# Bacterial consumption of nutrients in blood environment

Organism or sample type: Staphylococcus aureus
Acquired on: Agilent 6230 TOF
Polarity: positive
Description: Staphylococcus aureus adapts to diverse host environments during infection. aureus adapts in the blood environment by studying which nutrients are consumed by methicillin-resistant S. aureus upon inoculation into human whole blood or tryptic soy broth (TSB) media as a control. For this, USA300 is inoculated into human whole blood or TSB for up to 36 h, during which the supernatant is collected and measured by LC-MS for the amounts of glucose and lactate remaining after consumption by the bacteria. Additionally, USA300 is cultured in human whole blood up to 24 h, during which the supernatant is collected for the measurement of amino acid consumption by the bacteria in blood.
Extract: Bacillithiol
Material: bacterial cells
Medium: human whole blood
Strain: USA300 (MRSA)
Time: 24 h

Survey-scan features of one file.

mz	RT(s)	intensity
173.075	486	1.4e4
152.074	487	1.6e4
193.160	487	1.3e4
88.077	489	1.5e4
173.036	490	4.1e4
149.023	490	3.5e4
124.081	490	1.6e4
144.987	490	9.4e3
108.047	490	8.6e3
278.216	491	1.2e4
317.156	491	8.7e3
258.161	492	4.2e4
112.055	492	2.1e4
208.062	492	1.8e4
279.201	492	1.2e4
235.174	492	1.1e4
240.010	492	1.0e4
182.121	492	1.0e4
260.906	492	8.5e3
119.099	493	5.4e4
198.113	493	4.1e4
224.036	493	2.6e4
159.047	493	1.7e4
235.170	493	1.2e4
263.201	494	1.9e4
277.219	494	1.7e4
116.109	494	1.0e4
197.124	494	1.0e4
263.204	495	1.9e4
108.953	495	1.5e4
150.133	495	8.4e3
178.140	496	1.2e4
75.046	496	8.0e3
62.062	497	3.6e4
171.189	497	1.9e4
429.313	497	1.0e4
103.090	497	9.0e3
120.102	497	8.7e3
167.099	498	8.2e3
84.082	499	1.5e4
578.776	500	1.1e4
134.123	500	1.0e4
72.084	501	2.7e4
426.830	501	1.9e4
192.917	501	1.3e4
662.737	501	9.5e3
72.082	502	2.6e4
115.124	502	2.0e4
276.879	504	1.5e4
214.091	504	9.5e3
459.317	505	2.5e4
510.790	505	1.6e4
594.749	505	1.3e4
591.392	505	1.2e4
429.306	505	9.3e3
202.184	507	3.4e4
442.804	507	2.2e4
277.114	508	1.2e4
678.709	508	1.1e4
444.803	508	1.0e4
635.417	508	9.2e3
180.973	508	9.0e3
123.932	508	9.0e3
400.132	509	3.3e4
358.843	509	2.9e4
503.341	509	1.8e4
284.038	509	1.1e4
416.291	509	1.1e4
554.377	510	1.4e4
148.127	510	1.2e4
262.185	512	2.3e4
360.842	512	9.3e3
60.075	514	5.4e4
415.279	514	3.8e4
146.065	514	2.4e4
271.179	514	1.7e4
447.140	514	1.3e4
401.267	514	1.2e4
192.908	514	1.1e4
148.119	514	1.1e4
87.048	514	9.9e3
405.108	514	9.2e3
528.756	514	8.8e3
190.046	514	7.9e3
141.110	516	4.9e4
60.048	516	4.4e4
172.130	516	3.1e4
459.308	516	2.7e4
144.098	516	2.5e4
208.882	516	2.4e4
442.796	516	2.2e4
292.845	516	1.9e4
238.083	516	1.7e4
516.244	516	1.4e4
342.860	516	1.4e4
194.116	516	1.4e4
124.079	516	1.2e4
170.055	516	1.1e4
90.087	516	1.0e4
269.103	516	9.7e3
